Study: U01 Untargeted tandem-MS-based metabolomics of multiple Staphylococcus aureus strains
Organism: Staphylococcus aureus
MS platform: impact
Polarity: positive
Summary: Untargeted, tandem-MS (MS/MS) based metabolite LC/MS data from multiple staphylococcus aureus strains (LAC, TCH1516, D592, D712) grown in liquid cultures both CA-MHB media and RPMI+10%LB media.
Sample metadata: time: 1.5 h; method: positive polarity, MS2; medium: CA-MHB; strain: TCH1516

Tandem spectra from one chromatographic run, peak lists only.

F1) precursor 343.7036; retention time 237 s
110.0720; 11 | 112.0867; 26 | 113.0703; 8 | 116.0705; 8 | 120.0801; 12 | 127.0868; 18 | 140.0798; 6 | 152.0830; 6 | 154.0982; 12 | 155.0828; 27 | 156.0783; 23 | 157.1085; 13 | 164.0818; 11 | 169.1082; 73 | 170.1102; 6 | 179.0905; 8 | 186.1351; 41 | 197.1028; 54 | 214.1302; 100 | 215.1335; 10 | 217.1321; 24 | 225.1008; 19 | 229.1532; 25 | 251.1502; 7 | 253.0943; 7 | 274.1580; 6 | 310.1981; 5 | 311.1844; 13.

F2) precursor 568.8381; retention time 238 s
115.0862; 5 | 129.1016; 8 | 133.0600; 7 | 183.1490; 3 | 197.1283; 4 | 198.1238; 9 | 213.0866; 20 | 214.0889; 2 | 215.1393; 2 | 226.1187; 49 | 227.1220; 6 | 230.1133; 100 | 231.1168; 11 | 242.1502; 3 | 243.1364; 6 | 311.2077; 2 | 329.1821; 2 | 339.2024; 26 | 340.2059; 5 | 356.2205; 3 | 371.1923; 3 | 440.2511; 5 | 451.2194; 3 | 453.2826; 3 | 468.2450; 36 | 469.2478; 9 | 553.3342; 4 | 567.3123; 3.

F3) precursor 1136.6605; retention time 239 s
226.1189; 4 | 230.1127; 2 | 244.1658; 1 | 339.2011; 4 | 453.2804; 1 | 468.2472; 7 | 469.2484; 2 | 566.3620; 2 | 581.3258; 7 | 582.3315; 2 | 680.3972; 9 | 681.4005; 4 | 695.4098; 3 | 730.3587; 8 | 731.3573; 3 | 732.3635; 1 | 808.4882; 5 | 809.4969; 3 | 879.5553; 2 | 880.5634; 1 | 907.5583; 23 | 908.5651; 11 | 909.5010; 5 | 909.5601; 4 | 910.5052; 2 | 1119.6388; 2 | 1120.6395; 1 | 1136.6603; 100.

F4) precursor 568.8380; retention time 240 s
115.0860; 5 | 129.1020; 7 | 133.0607; 5 | 183.1489; 2 | 185.0911; 2 | 197.1268; 3 | 198.1233; 8 | 213.0866; 19 | 215.1390; 2 | 226.1185; 40 | 227.1207; 5 | 228.1712; 2 | 230.1131; 100 | 231.1162; 12 | 242.1496; 3 | 243.1356; 6 | 311.2082; 2 | 339.2024; 20 | 340.2062; 4 | 356.2212; 3 | 371.1929; 3 | 440.2511; 5 | 451.2182; 3 | 453.2795; 2 | 468.2455; 32 | 469.2482; 9 | 553.3339; 4 | 567.3155; 3.

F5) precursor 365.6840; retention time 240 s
84.0457; 3 | 84.0810; 6 | 94.0662; 3 | 104.0529; 4 | 116.0712; 2 | 120.0800; 16 | 121.0855; 2 | 122.0604; 9 | 129.1019; 16 | 130.0860; 20 | 139.0877; 5 | 147.1121; 36 | 148.1155; 2 | 167.0815; 100 | 168.0844; 11 | 195.0791; 4 | 209.1291; 5 | 215.0853; 5 | 217.1332; 44 | 218.1366; 7 | 226.1541; 18 | 227.1513; 2 | 243.0801; 2 | 244.1661; 95 | 245.1288; 11 | 245.1661; 11 | 257.0975; 2 | 264.1347; 2.

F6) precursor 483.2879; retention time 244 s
86.0973; 4 | 101.0708; 4 | 126.0539; 5 | 126.0912; 3 | 155.0831; 4 | 167.0818; 3 | 167.1155; 5 | 183.1491; 30 | 184.1524; 4 | 195.1130; 8 | 211.1446; 27 | 212.1030; 4 | 215.1390; 100 | 216.1422; 11 | 217.1370; 4 | 226.1536; 3 | 230.1151; 8 | 244.1658; 5 | 284.1271; 4 | 294.1826; 8 | 308.1961; 21 | 309.2020; 3 | 312.1909; 9 | 365.2201; 3 | 391.2368; 9 | 409.2440; 15 | 426.2711; 8 | 440.2496; 5.

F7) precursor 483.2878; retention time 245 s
98.0591; 4 | 126.0547; 8 | 126.0895; 4 | 167.0822; 4 | 167.1168; 7 | 169.1318; 4 | 183.1489; 33 | 184.1513; 5 | 195.0765; 4 | 195.1126; 8 | 211.1437; 31 | 212.1045; 5 | 215.1388; 100 | 216.1416; 13 | 230.1127; 7 | 244.1652; 4 | 294.1808; 9 | 308.1964; 18 | 309.1952; 5 | 312.1914; 9 | 313.1501; 4 | 316.1874; 4 | 365.2197; 6 | 391.2322; 14 | 409.2459; 17 | 421.2793; 5 | 426.2727; 8 | 440.2483; 6.

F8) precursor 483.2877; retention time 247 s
86.0969; 7 | 101.0709; 4 | 126.0544; 6 | 167.1162; 5 | 169.1316; 5 | 183.1487; 37 | 185.0939; 4 | 195.1128; 10 | 211.1447; 29 | 212.1027; 5 | 212.1453; 7 | 215.1387; 100 | 216.1425; 14 | 230.1142; 8 | 280.2015; 5 | 294.1794; 12 | 308.1964; 24 | 309.2002; 5 | 312.1955; 9 | 313.1514; 4 | 316.1890; 4 | 365.2183; 5 | 391.2324; 13 | 392.2401; 4 | 409.2446; 13 | 421.2828; 4 | 426.2703; 7 | 440.2480; 7.

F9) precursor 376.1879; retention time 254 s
91.0557; 11 | 102.0534; 4 | 110.0719; 9 | 119.0484; 6 | 120.0810; 60 | 121.0852; 6 | 136.0756; 100 | 137.0731; 9 | 147.0438; 4 | 151.1229; 5 | 166.0853; 6 | 169.1330; 74 | 170.1371; 7 | 181.0968; 8 | 183.1107; 4 | 197.1286; 41 | 233.1281; 50 | 234.1290; 8 | 261.1246; 39 | 262.1237; 9 | 263.1380; 12 | 265.1193; 4 | 314.1888; 14 | 326.1718; 23 | 327.1723; 5 | 342.1803; 22 | 343.1837; 5 | 360.1946; 12.

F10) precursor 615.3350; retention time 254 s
120.0798; 13 | 136.0752; 81 | 137.0784; 10 | 155.0813; 36 | 183.1488; 29 | 213.0858; 15 | 217.1336; 100 | 218.1367; 12 | 230.1130; 23 | 235.1434; 59 | 236.1485; 10 | 240.1705; 12 | 244.1293; 20 | 245.1284; 40 | 252.1347; 27 | 262.1400; 17 | 263.1391; 25 | 337.2234; 70 | 338.2266; 12 | 341.1819; 22 | 359.1929; 83 | 360.1938; 20 | 362.2074; 20 | 365.2197; 39 | 366.2207; 8 | 484.2715; 23 | 484.7672; 12 | 609.3403; 10.

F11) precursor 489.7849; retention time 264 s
86.0961; 4 | 115.0855; 6 | 173.1285; 47 | 183.1481; 5 | 195.1155; 3 | 198.1236; 12 | 200.1372; 4 | 201.1213; 6 | 211.1458; 3 | 226.0832; 6 | 226.1184; 56 | 227.1232; 7 | 229.1543; 100 | 230.1575; 14 | 243.1086; 12 | 312.1687; 7 | 323.1375; 7 | 326.2074; 44 | 327.2115; 7 | 340.1620; 78 | 341.1662; 13 | 342.1672; 4 | 408.2233; 5 | 425.2505; 14 | 426.2512; 5 | 437.2117; 7 | 453.2470; 27 | 454.2494; 6.

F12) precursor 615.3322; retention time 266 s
136.0751; 54 | 147.1126; 9 | 155.0818; 25 | 183.1493; 25 | 197.1274; 8 | 211.1437; 13 | 213.0856; 12 | 217.1332; 55 | 218.1354; 9 | 229.1540; 8 | 233.1278; 13 | 235.1436; 51 | 236.1466; 9 | 244.1295; 9 | 245.1287; 29 | 252.1356; 22 | 262.1393; 35 | 263.1384; 15 | 337.2240; 53 | 338.2274; 11 | 359.1924; 100 | 360.1958; 20 | 365.2195; 42 | 366.2209; 11 | 484.2694; 9 | 577.2992; 11 | 581.3353; 9 | 609.3359; 12.

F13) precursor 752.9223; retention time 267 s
173.1279; 6 | 215.1386; 100 | 216.1422; 11 | 226.1189; 25 | 230.1138; 8 | 308.1982; 8 | 316.1863; 13 | 340.1618; 40 | 341.1653; 7 | 391.2339; 6 | 409.2427; 7 | 425.2509; 13 | 453.2458; 38 | 454.2477; 9 | 522.2679; 9 | 523.2634; 5 | 537.3024; 9 | 540.2767; 9 | 541.2926; 5 | 610.3515; 6 | 620.3378; 9 | 625.3651; 6 | 635.3506; 15 | 636.3422; 10 | 638.3511; 25 | 639.3522; 9 | 653.3615; 29 | 654.3638; 12.

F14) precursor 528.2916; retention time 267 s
102.0536; 5 | 127.0859; 17 | 141.1019; 18 | 155.0816; 26 | 169.0977; 16 | 173.1276; 12 | 181.0583; 5 | 186.1239; 65 | 187.0720; 6 | 187.1260; 5 | 197.1277; 7 | 199.0729; 5 | 201.1221; 7 | 214.1185; 9 | 215.1389; 5 | 219.1334; 6 | 229.1540; 11 | 256.1288; 13 | 284.1245; 100 | 285.1277; 13 | 300.1552; 8 | 369.2136; 30 | 370.2147; 7 | 397.2079; 43 | 398.2101; 10 | 468.2831; 6 | 496.2765; 12 | 497.2770; 6.

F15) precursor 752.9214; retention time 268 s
173.1282; 7 | 215.1387; 100 | 216.1419; 12 | 226.1185; 27 | 230.1143; 8 | 308.1971; 8 | 316.1866; 13 | 340.1618; 46 | 341.1641; 7 | 357.1886; 6 | 391.2330; 7 | 409.2432; 9 | 425.2502; 13 | 426.2530; 5 | 453.2455; 32 | 454.2481; 8 | 522.2650; 9 | 537.3027; 11 | 540.2776; 8 | 610.3563; 5 | 620.3397; 8 | 625.3661; 5 | 635.3503; 13 | 636.3418; 9 | 638.3488; 25 | 639.3527; 9 | 653.3605; 27 | 654.3623; 8.

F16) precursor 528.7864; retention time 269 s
86.0972; 5 | 102.0554; 5 | 127.0856; 13 | 132.1013; 14 | 141.1021; 17 | 155.0811; 33 | 169.0968; 16 | 173.1277; 11 | 185.1647; 4 | 186.1236; 69 | 187.0705; 6 | 187.1264; 9 | 197.1292; 4 | 201.1218; 7 | 214.1186; 11 | 219.1333; 25 | 229.1197; 5 | 229.1542; 8 | 256.1284; 14 | 284.1239; 100 | 285.1271; 15 | 300.1554; 8 | 369.2136; 24 | 370.2175; 6 | 397.2087; 41 | 398.2112; 8 | 468.2811; 8 | 496.2757; 11.

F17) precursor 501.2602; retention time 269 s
115.0866; 11 | 120.0800; 17 | 133.0612; 13 | 136.0757; 17 | 155.0806; 25 | 173.1280; 53 | 183.1492; 34 | 195.1135; 13 | 198.1258; 13 | 201.1235; 13 | 211.1440; 20 | 213.0866; 30 | 215.1394; 83 | 217.1341; 18 | 226.1185; 58 | 229.1549; 19 | 230.1134; 100 | 233.1303; 18 | 245.1278; 17 | 252.1346; 14 | 261.1227; 16 | 269.1622; 11 | 337.2226; 29 | 340.1624; 66 | 341.1619; 13 | 365.2165; 12 | 425.2483; 17 | 453.2456; 34.

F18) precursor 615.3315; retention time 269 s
110.0708; 19 | 136.0756; 81 | 155.0810; 43 | 183.1487; 60 | 199.1040; 18 | 211.1446; 20 | 212.1025; 18 | 217.1329; 60 | 218.1362; 19 | 229.1539; 39 | 233.1299; 20 | 235.1453; 68 | 236.1467; 19 | 244.1273; 34 | 245.1265; 34 | 252.1328; 21 | 262.1378; 49 | 263.1392; 36 | 284.1266; 25 | 337.2234; 100 | 338.2257; 18 | 341.1801; 25 | 358.1713; 25 | 359.1935; 98 | 360.1931; 24 | 363.1799; 20 | 365.2184; 38 | 609.3396; 21.

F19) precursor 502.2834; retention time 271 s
115.0857; 13 | 120.0801; 14 | 136.0750; 23 | 155.0821; 36 | 173.1274; 100 | 183.1488; 54 | 195.1136; 12 | 198.1237; 21 | 201.1210; 13 | 211.1434; 19 | 212.0988; 15 | 213.0877; 17 | 215.1391; 86 | 217.1344; 25 | 226.1176; 94 | 227.1183; 14 | 229.1520; 22 | 230.1129; 72 | 243.1094; 17 | 245.1299; 23 | 252.1371; 12 | 261.1221; 15 | 294.1805; 16 | 312.1854; 15 | 337.2217; 29 | 340.1613; 95 | 425.2506; 22 | 453.2496; 36.

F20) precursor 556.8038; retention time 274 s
120.0796; 41 | 171.1487; 31 | 183.1481; 23 | 195.1139; 18 | 197.1285; 28 | 199.1083; 30 | 199.1809; 26 | 211.1424; 33 | 215.1387; 36 | 217.0830; 18 | 217.1339; 29 | 226.1164; 17 | 227.1018; 30 | 227.1743; 27 | 229.1551; 58 | 230.1132; 50 | 233.1289; 17 | 244.1295; 24 | 245.1273; 41 | 263.1382; 73 | 284.1284; 17 | 314.1387; 24 | 332.1491; 32 | 342.1827; 46 | 360.1932; 100 | 427.2709; 19 | 455.2675; 55 | 472.2906; 28.

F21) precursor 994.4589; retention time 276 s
233.1286; 26 | 261.1232; 69 | 262.1264; 11 | 279.1344; 11 | 358.1347; 24 | 359.1226; 15 | 376.1867; 100 | 377.1893; 25 | 477.2095; 6 | 488.1787; 9 | 489.2698; 24 | 490.2714; 7 | 505.2045; 33 | 506.1930; 24 | 573.2654; 10 | 584.2361; 10 | 590.2928; 14 | 591.2820; 15 | 601.2603; 20 | 602.2574; 10 | 618.2877; 65 | 619.2769; 54 | 620.2779; 14 | 716.3312; 7 | 878.4026; 15 | 879.3926; 23 | 880.3963; 8 | 994.4528; 35.

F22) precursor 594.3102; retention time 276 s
136.0752; 67 | 155.0806; 45 | 167.0817; 19 | 169.1318; 17 | 183.1490; 65 | 203.0661; 23 | 211.1442; 25 | 212.1042; 52 | 213.0860; 28 | 215.1386; 55 | 217.1327; 84 | 220.0922; 27 | 228.1336; 40 | 229.1535; 28 | 235.1440; 44 | 240.1689; 22 | 244.1284; 41 | 245.1267; 52 | 252.1348; 33 | 263.1396; 36 | 299.1353; 21 | 300.1202; 45 | 317.1459; 82 | 318.1279; 45 | 337.2220; 100 | 360.1925; 19 | 365.2160; 71 | 399.1994; 23.

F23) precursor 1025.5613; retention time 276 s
199.1443; 2 | 245.1140; 5 | 342.1812; 8 | 355.1614; 4 | 356.1483; 2 | 373.1718; 5 | 427.2700; 2 | 455.2655; 11 | 456.2687; 3 | 472.2910; 3 | 486.2686; 3 | 555.3297; 4 | 583.3232; 35 | 584.3262; 12 | 585.3299; 2 | 653.4009; 10 | 654.4037; 4 | 682.3916; 5 | 683.3939; 2 | 730.3764; 3 | 781.4586; 47 | 782.4618; 20 | 783.4637; 5 | 810.4011; 3 | 827.4271; 100 | 828.4302; 49 | 829.4325; 12 | 1025.5619; 52.

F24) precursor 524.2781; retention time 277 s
120.0801; 18 | 126.0550; 7 | 167.1158; 7 | 171.1489; 59 | 172.1522; 8 | 181.0954; 6 | 195.1133; 14 | 199.1434; 15 | 209.0922; 8 | 217.1330; 28 | 245.1152; 100 | 246.1177; 13 | 342.1818; 38 | 343.1843; 8 | 358.2111; 14 | 375.2391; 5 | 376.6832; 20 | 377.1863; 10 | 425.2107; 52 | 425.7121; 24 | 426.2136; 7 | 427.2699; 17 | 455.2651; 37 | 456.2697; 9 | 472.2918; 16 | 480.2585; 6 | 486.2694; 12 | 508.2420; 15.

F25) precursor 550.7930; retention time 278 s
133.0606; 6 | 136.0753; 26 | 155.0813; 27 | 183.1492; 26 | 184.1521; 3 | 211.1442; 3 | 213.0872; 19 | 217.1333; 23 | 218.1366; 3 | 230.1133; 100 | 231.1169; 11 | 235.1437; 19 | 236.1467; 3 | 240.1705; 10 | 245.1280; 15 | 246.1296; 2 | 252.1343; 16 | 261.1227; 3 | 263.1390; 10 | 268.1653; 3 | 337.2235; 42 | 338.2267; 9 | 360.1917; 3 | 365.2185; 25 | 366.2229; 5 | 399.2027; 10 | 484.2912; 3 | 512.2875; 2.

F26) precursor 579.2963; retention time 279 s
120.0802; 13 | 141.1025; 12 | 167.0814; 18 | 169.0966; 14 | 183.1487; 13 | 184.1077; 7 | 185.0918; 17 | 195.0764; 7 | 207.1142; 9 | 209.1648; 5 | 211.1445; 6 | 212.1006; 18 | 227.1037; 5 | 229.1546; 100 | 230.1566; 13 | 235.1072; 6 | 238.1184; 7 | 245.1216; 6 | 256.1284; 9 | 309.1450; 17 | 314.1497; 7 | 332.1576; 6 | 401.1795; 6 | 419.1892; 10 | 470.2050; 6 | 516.2109; 9 | 534.2200; 22 | 535.2253; 7.

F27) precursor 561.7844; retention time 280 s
120.0808; 5 | 133.0604; 4 | 136.0755; 53 | 137.0779; 3 | 155.0814; 24 | 183.1487; 22 | 184.1523; 3 | 211.1448; 4 | 213.0869; 17 | 217.1332; 33 | 218.1361; 5 | 230.1132; 100 | 231.1166; 10 | 235.1438; 32 | 236.1467; 5 | 240.1698; 6 | 245.1274; 20 | 246.1312; 3 | 252.1335; 15 | 263.1394; 12 | 337.2233; 44 | 338.2271; 7 | 360.1933; 3 | 365.2184; 22 | 366.2208; 5 | 399.2019; 11 | 430.7187; 4 | 527.2957; 5.

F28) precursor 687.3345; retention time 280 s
120.0803; 3 | 167.0810; 10 | 171.0761; 3 | 183.1485; 5 | 184.1080; 5 | 185.0911; 5 | 189.0866; 7 | 195.0758; 3 | 212.1027; 20 | 217.0819; 26 | 229.1544; 100 | 230.1573; 14 | 288.1195; 9 | 309.1446; 8 | 314.1484; 4 | 332.1586; 3 | 343.1979; 4 | 419.1921; 3 | 423.2265; 3 | 440.2508; 17 | 441.2537; 4 | 516.2077; 7 | 534.2187; 21 | 535.2228; 6 | 605.2547; 3 | 619.2961; 3 | 647.3017; 7 | 648.3046; 3.

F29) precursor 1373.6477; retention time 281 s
212.1032; 9 | 229.1546; 17 | 230.1576; 2 | 440.2507; 51 | 441.2528; 11 | 534.2201; 8 | 553.3340; 8 | 554.3379; 2 | 619.2781; 3 | 647.3009; 6 | 718.3382; 2 | 755.3925; 4 | 803.3182; 3 | 821.3282; 9 | 822.3311; 4 | 906.4190; 5 | 907.4208; 3 | 916.4012; 11 | 917.4062; 6 | 934.4110; 57 | 935.4156; 28 | 936.4178; 8 | 1086.5416; 5 | 1087.5491; 3 | 1145.5050; 7 | 1146.5100; 5 | 1356.6272; 3 | 1373.6462; 100.

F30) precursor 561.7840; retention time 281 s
120.0814; 5 | 133.0602; 9 | 136.0753; 58 | 137.0797; 4 | 155.0812; 21 | 183.1476; 25 | 211.1438; 4 | 213.0879; 18 | 214.0909; 3 | 217.1339; 39 | 218.1356; 7 | 230.1134; 100 | 231.1177; 14 | 235.1440; 40 | 236.1466; 6 | 240.1720; 7 | 245.1283; 18 | 252.1348; 16 | 263.1391; 12 | 337.2234; 41 | 338.2268; 9 | 360.1911; 5 | 365.2196; 23 | 366.2226; 7 | 399.2007; 13 | 430.7170; 6 | 502.2589; 4 | 527.2959; 5.

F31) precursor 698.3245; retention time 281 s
157.0974; 3 | 167.0807; 8 | 171.0761; 4 | 183.1476; 6 | 184.1067; 3 | 185.0917; 5 | 189.0881; 11 | 211.1437; 4 | 212.1025; 16 | 217.0814; 36 | 218.0842; 4 | 229.1548; 100 | 230.1583; 12 | 288.1186; 11 | 309.1466; 6 | 314.1491; 3 | 343.1977; 3 | 440.2513; 15 | 441.2531; 5 | 462.2339; 6 | 516.2095; 4 | 534.2202; 15 | 535.2218; 4 | 554.7678; 4 | 555.2719; 3 | 575.3145; 3 | 619.2703; 3 | 647.3026; 5.

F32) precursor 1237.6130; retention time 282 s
212.1032; 9 | 229.1546; 19 | 230.1142; 7 | 337.2250; 9 | 365.2180; 16 | 440.2502; 40 | 441.2521; 10 | 534.2188; 7 | 553.3342; 5 | 594.3245; 60 | 595.3262; 18 | 609.3419; 6 | 647.3040; 6 | 821.3315; 6 | 838.4459; 22 | 839.4468; 9 | 871.4674; 9 | 872.4784; 5 | 916.4032; 7 | 934.4130; 33 | 935.4163; 17 | 936.4156; 6 | 1100.5718; 100 | 1101.5767; 62 | 1102.5763; 22 | 1103.5757; 5 | 1106.5453; 5 | 1107.5375; 5.

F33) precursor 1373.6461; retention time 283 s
212.1035; 11 | 229.1546; 28 | 230.1581; 4 | 440.2498; 60 | 441.2539; 15 | 516.2112; 3 | 534.2180; 11 | 553.3325; 9 | 554.3380; 4 | 619.2728; 4 | 647.3011; 8 | 648.3093; 3 | 755.3922; 4 | 803.3242; 3 | 821.3289; 12 | 822.3289; 4 | 906.4169; 7 | 907.4189; 3 | 916.4010; 15 | 917.4028; 6 | 934.4106; 65 | 935.4155; 29 | 936.4210; 8 | 1086.5392; 5 | 1145.5046; 10 | 1146.5129; 5 | 1356.6249; 3 | 1373.6448; 100.

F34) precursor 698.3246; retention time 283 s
120.0798; 4 | 167.0809; 9 | 171.0776; 5 | 183.1500; 7 | 185.0919; 7 | 189.0873; 9 | 211.1441; 4 | 212.1031; 18 | 217.0816; 35 | 218.0847; 4 | 229.1546; 100 | 230.1139; 3 | 230.1567; 14 | 245.1218; 4 | 288.1182; 11 | 309.1473; 7 | 312.1205; 3 | 399.2583; 3 | 419.1894; 3 | 440.2500; 14 | 441.2529; 5 | 462.2321; 5 | 472.2039; 3 | 516.2120; 4 | 534.2193; 15 | 535.2261; 4 | 554.7664; 4 | 647.3052; 4.

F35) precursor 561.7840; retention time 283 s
136.0749; 53 | 137.0782; 6 | 155.0814; 24 | 183.1487; 18 | 211.1421; 4 | 212.1024; 5 | 213.0860; 17 | 215.1393; 4 | 217.1334; 33 | 218.1363; 7 | 229.1528; 4 | 230.1130; 100 | 231.1183; 11 | 235.1437; 32 | 236.1487; 6 | 240.1710; 6 | 245.1290; 18 | 246.1292; 4 | 252.1349; 13 | 263.1389; 13 | 337.2234; 39 | 338.2280; 8 | 365.2183; 25 | 366.2227; 6 | 399.2013; 9 | 430.7224; 5 | 502.2597; 4 | 527.2930; 5.

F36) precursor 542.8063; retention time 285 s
120.0784; 10 | 147.0764; 11 | 169.1332; 43 | 171.1127; 9 | 183.1469; 16 | 195.1125; 8 | 197.1277; 38 | 198.1296; 8 | 211.1422; 8 | 212.1014; 21 | 215.1369; 19 | 217.1343; 12 | 226.1207; 9 | 229.1572; 9 | 230.1133; 31 | 244.1277; 22 | 254.0917; 18 | 254.1657; 11 | 263.1393; 100 | 264.0800; 9 | 264.1401; 27 | 284.1212; 13 | 296.1965; 23 | 298.1747; 16 | 331.1629; 14 | 360.1916; 64 | 361.1942; 14 | 397.2452; 11.

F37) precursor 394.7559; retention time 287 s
110.0709; 56 | 116.0711; 23 | 136.0760; 24 | 166.0623; 36 | 169.1357; 13 | 183.1510; 13 | 197.1317; 9 | 209.1378; 19 | 211.1413; 10 | 217.1358; 20 | 218.1358; 9 | 220.1078; 34 | 221.1085; 8 | 223.1532; 23 | 229.1562; 53 | 230.1541; 8 | 233.1393; 26 | 237.1347; 100 | 238.1335; 17 | 245.1306; 17 | 261.1324; 36 | 279.1463; 23 | 320.1702; 9 | 348.1653; 8 | 350.2191; 45 | 351.2203; 9 | 376.1984; 37 | 377.1972; 10.

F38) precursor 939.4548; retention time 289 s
173.1265; 29 | 186.1225; 100 | 199.0684; 15 | 201.1229; 33 | 214.1188; 60 | 215.1378; 17 | 217.0810; 23 | 229.1552; 36 | 230.1139; 30 | 233.1497; 31 | 245.1257; 17 | 284.1272; 63 | 302.1658; 19 | 328.1173; 18 | 344.1823; 18 | 397.2085; 37 | 398.2149; 18 | 415.1445; 15 | 428.2133; 21 | 496.2757; 38 | 527.2828; 14 | 588.2986; 16 | 610.3141; 24 | 625.3164; 38 | 709.3923; 31 | 720.3043; 14 | 813.8788; 16 | 838.4202; 22.

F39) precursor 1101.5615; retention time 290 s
217.1344; 7 | 229.1525; 6 | 230.1136; 4 | 231.1035; 6 | 245.1266; 9 | 263.1396; 4 | 337.2229; 21 | 338.2288; 6 | 360.1898; 8 | 365.2195; 40 | 366.2216; 7 | 428.2127; 4 | 440.2518; 4 | 441.2444; 5 | 527.2827; 5 | 594.3247; 20 | 595.3085; 80 | 596.3145; 24 | 597.3112; 5 | 609.3364; 12 | 610.3414; 5 | 838.4427; 8 | 839.4316; 28 | 840.4283; 13 | 841.4332; 4 | 871.4672; 12 | 872.4777; 7 | 1101.5583; 100.

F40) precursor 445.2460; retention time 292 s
110.0715; 4 | 120.0793; 8 | 127.0865; 13 | 136.0751; 100 | 137.0755; 8 | 155.0812; 30 | 156.0870; 7 | 183.1501; 7 | 217.1334; 60 | 218.1354; 12 | 229.1547; 97 | 230.1553; 14 | 235.1437; 34 | 236.1461; 4 | 245.1285; 38 | 246.1300; 7 | 252.1331; 9 | 254.1488; 4 | 261.1254; 5 | 263.1398; 9 | 286.1747; 27 | 287.1822; 6 | 302.1503; 7 | 337.2238; 5 | 371.2082; 5 | 383.2273; 26 | 384.2305; 6 | 399.2001; 18.

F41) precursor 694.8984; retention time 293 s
129.1020; 12 | 130.0515; 11 | 136.0732; 9 | 147.0779; 11 | 183.1472; 14 | 211.1410; 14 | 212.1033; 17 | 215.1389; 47 | 217.1339; 10 | 226.1183; 10 | 227.1004; 13 | 229.1549; 43 | 230.1142; 33 | 244.1290; 100 | 245.1153; 53 | 259.1215; 9 | 275.1173; 13 | 284.1307; 10 | 422.1866; 38 | 422.2424; 14 | 423.1844; 14 | 424.2490; 10 | 450.1783; 23 | 521.3122; 14 | 527.2828; 9 | 537.3378; 10 | 581.3135; 9 | 693.3934; 20.

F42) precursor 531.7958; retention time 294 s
86.0953; 11 | 126.0894; 13 | 132.1019; 18 | 155.0832; 25 | 169.1347; 14 | 173.1301; 16 | 183.1127; 15 | 183.1495; 23 | 187.1083; 26 | 195.1103; 11 | 197.1279; 14 | 201.1248; 11 | 211.1436; 20 | 215.1381; 100 | 216.1452; 15 | 219.1325; 11 | 229.1543; 29 | 244.1298; 26 | 256.1310; 19 | 284.1255; 72 | 285.1277; 13 | 308.1962; 14 | 369.2135; 25 | 391.2378; 14 | 397.2067; 42 | 409.2472; 18 | 426.2697; 12 | 519.2889; 10.

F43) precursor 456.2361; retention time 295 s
110.0716; 4 | 119.0473; 3 | 120.0803; 7 | 127.0883; 4 | 136.0755; 100 | 137.0786; 13 | 155.0815; 10 | 183.1496; 5 | 195.0727; 9 | 217.1315; 17 | 219.1480; 4 | 227.1039; 3 | 229.1544; 27 | 235.1427; 25 | 236.1481; 4 | 245.1272; 10 | 246.1236; 4 | 263.1406; 4 | 286.1784; 8 | 292.1259; 10 | 383.2304; 13 | 384.2346; 4 | 393.1880; 3 | 399.2070; 6 | 405.2108; 12 | 406.2115; 4 | 439.1926; 12 | 440.1999; 4.

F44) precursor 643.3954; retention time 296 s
147.0763; 23 | 155.0815; 13 | 169.1326; 12 | 183.1483; 17 | 185.1635; 11 | 197.1263; 10 | 211.1440; 17 | 213.1592; 10 | 217.1343; 34 | 226.1185; 26 | 227.1052; 10 | 229.1546; 100 | 230.1594; 19 | 244.1296; 97 | 245.1297; 17 | 251.1530; 17 | 266.1145; 10 | 268.1675; 12 | 310.2122; 8 | 325.1885; 29 | 351.2028; 10 | 364.2328; 14 | 387.2348; 18 | 438.2701; 11 | 574.3690; 12 | 583.3253; 10 | 634.3909; 13 | 635.3958; 8.

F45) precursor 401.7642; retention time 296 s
86.0959; 8 | 110.0715; 38 | 116.0714; 4 | 138.0650; 9 | 166.0615; 44 | 167.0642; 5 | 178.1332; 19 | 179.1362; 4 | 183.1480; 21 | 190.1361; 5 | 211.1440; 14 | 223.1559; 63 | 224.1595; 8 | 229.1549; 30 | 233.1381; 15 | 234.1231; 34 | 251.1506; 100 | 252.1532; 19 | 261.1353; 27 | 279.1458; 15 | 280.1450; 4 | 324.2251; 6 | 346.2223; 7 | 348.2015; 6 | 364.2334; 42 | 365.2381; 8 | 376.1967; 22 | 377.1974; 5.

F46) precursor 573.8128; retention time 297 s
120.0800; 34 | 171.1486; 100 | 195.1124; 24 | 199.1075; 78 | 199.1440; 37 | 217.1335; 48 | 227.1026; 87 | 229.1176; 37 | 245.1281; 58 | 247.1296; 15 | 292.1653; 19 | 326.1720; 22 | 342.1816; 74 | 343.1855; 20 | 344.1822; 90 | 345.1850; 20 | 358.2129; 27 | 426.2181; 40 | 427.2702; 35 | 455.2651; 92 | 456.2672; 28 | 472.2918; 46 | 473.2952; 16 | 474.7452; 97 | 475.2455; 47 | 475.7499; 17 | 486.2722; 24 | 555.3287; 30.

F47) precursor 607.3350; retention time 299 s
133.0599; 5 | 136.0744; 14 | 155.0812; 14 | 183.1490; 17 | 184.1535; 5 | 185.1632; 20 | 211.1436; 5 | 212.1044; 5 | 213.0864; 18 | 213.1599; 21 | 214.0878; 4 | 217.1340; 14 | 229.1567; 8 | 230.1139; 100 | 231.1171; 13 | 240.1700; 6 | 245.1288; 17 | 246.1290; 4 | 252.1351; 12 | 261.1209; 6 | 337.2248; 30 | 338.2270; 9 | 365.2203; 22 | 366.2209; 5 | 399.2004; 8 | 408.1895; 5 | 581.3415; 4 | 594.3256; 9.

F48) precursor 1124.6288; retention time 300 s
199.1443; 3 | 342.1819; 9 | 344.1821; 11 | 454.2297; 5 | 455.2195; 3 | 455.2654; 14 | 456.2701; 3 | 472.2413; 11 | 472.2907; 5 | 486.2713; 3 | 555.3307; 4 | 583.3235; 42 | 584.3265; 14 | 585.3271; 5 | 653.4020; 9 | 654.4042; 4 | 682.3909; 6 | 753.4639; 2 | 781.4590; 53 | 782.4613; 24 | 783.4662; 5 | 827.4301; 3 | 829.4436; 3 | 926.4945; 100 | 927.4978; 49 | 928.5020; 14 | 929.5063; 2 | 1124.6285; 92.

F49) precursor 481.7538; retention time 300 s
110.0715; 7 | 120.0804; 100 | 121.0833; 10 | 141.1009; 5 | 143.1178; 6 | 169.0968; 5 | 169.1347; 5 | 171.1115; 6 | 183.1478; 5 | 199.1078; 24 | 217.1334; 40 | 218.1367; 7 | 223.1074; 18 | 226.1212; 4 | 227.1019; 75 | 228.1069; 5 | 229.1548; 9 | 245.1289; 33 | 246.1304; 7 | 268.1645; 9 | 298.1766; 9 | 326.1709; 30 | 327.1734; 6 | 342.1823; 5 | 374.1766; 6 | 397.2087; 5 | 443.2258; 5 | 471.2250; 15.

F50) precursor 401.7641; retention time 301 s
110.0714; 45 | 116.0712; 4 | 136.0745; 5 | 138.0655; 6 | 166.0605; 39 | 178.1347; 11 | 183.1506; 10 | 211.1438; 10 | 221.1005; 14 | 222.1046; 5 | 223.1556; 29 | 229.1536; 38 | 230.1548; 5 | 233.1395; 9 | 234.1237; 30 | 235.1298; 7 | 249.0978; 20 | 251.1495; 100 | 252.1513; 19 | 261.1361; 13 | 262.1391; 5 | 279.1449; 12 | 346.2255; 6 | 362.1886; 8 | 363.1835; 4 | 364.2345; 34 | 365.2315; 8 | 376.1974; 22.

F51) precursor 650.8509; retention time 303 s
136.0743; 8 | 155.0811; 18 | 173.1281; 29 | 183.1487; 37 | 201.1232; 48 | 202.1236; 6 | 211.1444; 14 | 212.1038; 6 | 213.0866; 18 | 215.1379; 5 | 217.1340; 20 | 229.1546; 18 | 230.1135; 100 | 231.1174; 6 | 233.1261; 5 | 244.1299; 15 | 245.1245; 14 | 252.1354; 15 | 300.1925; 18 | 310.2120; 6 | 328.2239; 6 | 337.2234; 36 | 338.2284; 7 | 365.2178; 22 | 366.2240; 6 | 399.1989; 6 | 594.3287; 13 | 609.3442; 8.
